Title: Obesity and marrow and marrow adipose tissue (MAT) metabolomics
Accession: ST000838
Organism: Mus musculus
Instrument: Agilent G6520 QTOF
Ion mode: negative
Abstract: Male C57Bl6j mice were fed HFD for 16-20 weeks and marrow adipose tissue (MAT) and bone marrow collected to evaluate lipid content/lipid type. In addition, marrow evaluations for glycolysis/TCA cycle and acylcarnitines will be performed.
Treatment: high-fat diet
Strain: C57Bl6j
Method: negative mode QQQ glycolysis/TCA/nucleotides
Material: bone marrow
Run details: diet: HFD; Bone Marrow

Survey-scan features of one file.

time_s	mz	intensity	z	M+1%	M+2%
880	638.990	1.4e3	-	-	-
880	860.908	1.3e3	-	-	-
880	459.945	1.3e3	-	-	-
880	551.855	1.2e3	-	-	-
881	477.916	3.9e3	1	19	-
881	690.078	2.8e3	-	-	-
881	729.030	2.0e3	-	-	-
881	769.011	1.3e3	-	-	-
881	488.278	1.1e3	-	-	-
882	653.120	3.4e3	1	17	-
882	309.080	3.1e3	-	-	-
882	383.989	2.6e3	-	-	-
882	515.873	2.0e3	-	-	-
882	800.964	1.8e3	-	-	-
882	388.004	1.7e3	-	-	-
882	423.973	1.6e3	-	-	-
882	511.127	1.4e3	-	-	-
882	894.125	1.2e3	-	-	-
882	499.898	1.1e3	-	-	-
883	711.057	4.9e3	1	29	-
883	495.886	1.8e3	-	-	-
883	657.127	1.3e3	-	-	-
883	134.939	1.2e3	-	-	-
883	654.122	1.2e3	-	-	-
883	844.933	1.1e3	-	-	-
883	541.889	1.1e3	-	-	-
884	635.146	4.5e3	-	-	-
884	455.924	3.8e3	-	-	-
884	691.074	2.4e3	-	-	-
884	784.990	2.2e3	1	40	91
884	154.917	2.2e3	-	-	-
884	872.142	1.3e3	1	33	-
884	749.013	1.2e3	-	-	-
884	425.962	1.2e3	-	-	-
885	727.031	5.1e3	1	32	-
885	461.271	2.2e3	-	-	-
885	405.979	1.3e3	-	-	-
886	520.976	2.7e3	-	-	-
886	802.958	1.9e3	-	-	-
886	695.084	1.8e3	1	39	-
886	822.941	1.2e3	-	-	-
887	652.124	3.8e3	-	-	-
887	457.920	2.8e3	-	-	-
887	790.095	2.8e3	1	38	24
887	289.116	2.3e3	-	-	-
887	504.997	1.5e3	-	-	-
887	812.079	1.3e3	-	-	-
888	518.988	2.4e3	1	27	-
888	467.038	2.3e3	-	-	-
888	828.052	2.0e3	1	32	-
888	556.944	1.8e3	1	32	73
888	636.149	1.3e3	-	-	-
888	540.972	1.2e3	-	-	-
888	850.032	1.2e3	-	-	-
889	329.064	3.9e3	-	-	-
889	461.939	1.7e3	-	-	-
889	402.996	1.6e3	-	-	-
889	420.963	1.6e3	-	-	-
889	388.007	1.5e3	-	-	-
889	713.057	1.4e3	-	-	-
889	866.007	1.2e3	-	-	-
889	517.875	1.2e3	-	-	-
890	288.068	2.2e3	-	-	-
890	529.859	1.5e3	-	-	-
890	404.986	1.3e3	-	-	-
890	771.006	1.2e3	-	-	-
890	860.917	1.2e3	1	45	-
891	421.955	2.2e3	-	-	-
891	479.914	1.9e3	-	-	-
891	459.942	1.4e3	-	-	-
891	244.061	1.2e3	-	-	-
892	493.891	3.7e3	-	-	-
892	330.062	1.4e3	-	-	-
892	535.870	1.1e3	-	-	-
893	386.018	2.0e3	-	-	-
893	418.971	1.9e3	-	-	-
894	515.283	1.2e3	-	-	-
895	441.942	2.9e3	-	-	-
895	551.847	1.5e3	-	-	-
896	551.851	1.5e3	-	-	-
896	553.845	1.1e3	-	-	-
897	487.285	2.5e3	-	-	-
898	489.278	1.8e3	-	-	-
899	475.926	2.9e3	-	-	-
900	491.900	2.8e3	-	-	-
900	513.882	1.9e3	-	-	-
900	567.825	1.2e3	-	-	-
902	292.829	1.4e3	-	-	-
902	423.977	1.1e3	-	-	-
904	334.832	1.1e3	-	-	-
906	154.921	2.6e3	-	-	-
906	310.796	1.9e3	-	-	-
907	122.982	1.2e3	-	-	-
908	288.805	1.2e3	-	-	-
909	551.850	1.3e3	-	-	-
910	116.971	2.0e3	-	-	-
910	238.861	1.8e3	-	-	-
910	370.754	1.2e3	-	-	-
914	312.794	1.2e3	-	-	-
918	358.802	1.3e3	-	-	-
918	350.789	1.2e3	-	-	-
919	154.916	2.0e3	-	-	-
919	368.756	1.6e3	-	-	-
920	416.762	1.2e3	-	-	-
920	334.831	1.1e3	-	-	-
921	352.784	1.5e3	-	-	-
921	292.827	1.3e3	-	-	-
923	432.741	1.2e3	-	-	-
925	644.320	1.7e3	2	98	-
929	523.009	2.6e3	-	-	-
929	678.097	1.8e3	1	31	-
930	319.566	1.3e3	-	-	-
930	349.874	1.2e3	-	-	-
931	640.142	5.1e3	1	26	13
931	469.079	2.2e3	1	23	-
931	315.887	1.8e3	-	-	-
931	323.079	1.4e3	-	-	-
932	485.053	5.1e3	1	22	26
932	275.944	2.3e3	-	-	-
932	507.035	2.1e3	-	-	-
932	686.010	1.4e3	-	-	-
933	222.016	4.9e3	1	8	-
933	555.922	3.9e3	-	-	-
933	295.890	2.4e3	-	-	-
933	400.990	1.9e3	-	-	-
933	279.919	1.8e3	-	-	-
933	698.920	1.5e3	-	-	-
933	466.854	1.5e3	-	-	-
933	430.876	1.4e3	-	-	-
934	217.988	5.0e3	1	10	-
934	161.994	3.4e3	-	-	-
934	573.892	2.2e3	-	-	-
934	416.963	2.1e3	-	-	-
934	664.028	1.4e3	-	-	-
934	595.873	1.2e3	-	-	-
935	623.008	3.5e3	-	-	-
935	571.896	3.3e3	-	-	-
935	839.939	3.1e3	1	22	34
935	557.917	2.8e3	-	-	-
935	855.914	2.2e3	-	-	-
935	450.879	2.2e3	-	-	-
935	823.966	1.8e3	-	-	-
935	251.901	1.6e3	-	-	-
935	736.893	1.4e3	-	-	-
935	360.972	1.1e3	-	-	-
936	466.015	2.7e3	-	-	-
936	219.979	2.2e3	-	-	-
936	142.017	1.8e3	-	-	-
936	801.985	1.6e3	-	-	-
936	817.957	1.5e3	-	-	-
936	535.919	1.4e3	-	-	-
936	682.946	1.2e3	-	-	-
936	239.977	1.2e3	-	-	-
936	340.996	1.2e3	-	-	-
936	488.836	1.1e3	-	-	-
937	376.947	4.7e3	-	-	-
937	378.936	3.9e3	-	-	-
937	644.991	2.9e3	-	-	-
937	233.934	2.4e3	-	-	-
937	539.949	1.8e3	-	-	-
937	259.964	1.8e3	-	-	-
937	519.946	1.6e3	-	-	-
937	631.847	1.6e3	-	-	-
937	295.963	1.6e3	-	-	-
937	734.896	1.6e3	-	-	-
937	241.961	1.6e3	-	-	-
937	362.959	1.3e3	-	-	-
937	615.872	1.3e3	-	-	-
938	436.902	1.9e3	-	-	-
938	235.929	1.9e3	-	-	-
938	468.846	1.8e3	-	-	-
939	257.938	4.0e3	-	-	-
939	394.913	4.0e3	-	-	-
939	199.967	3.3e3	-	-	-
939	593.877	1.6e3	-	-	-
939	541.941	1.5e3	-	-	-
939	434.907	1.4e3	-	-	-
939	299.909	1.4e3	-	-	-
939	482.989	1.2e3	-	-	-
940	215.942	4.7e3	-	-	-
940	353.850	1.2e3	-	-	-
941	284.271	1.6e3	-	-	-
942	452.871	2.5e3	-	-	-
942	414.902	1.6e3	-	-	-
942	369.825	1.2e3	-	-	-
943	333.904	1.8e3	-	-	-
943	259.961	1.5e3	-	-	-
944	291.894	1.1e3	-	-	-
945	325.834	1.1e3	-	-	-
946	373.918	1.2e3	-	-	-
947	309.861	1.8e3	-	-	-
948	233.934	1.9e3	-	-	-
949	529.294	1.1e3	-	-	-
951	492.233	1.6e3	2	36	-
951	162.840	1.1e3	-	-	-
952	311.857	1.2e3	-	-	-
952	293.890	1.1e3	-	-	-
953	862.338	1.8e3	-	-	-
953	854.395	1.4e3	1	58	-
954	253.218	1.4e3	-	-	-
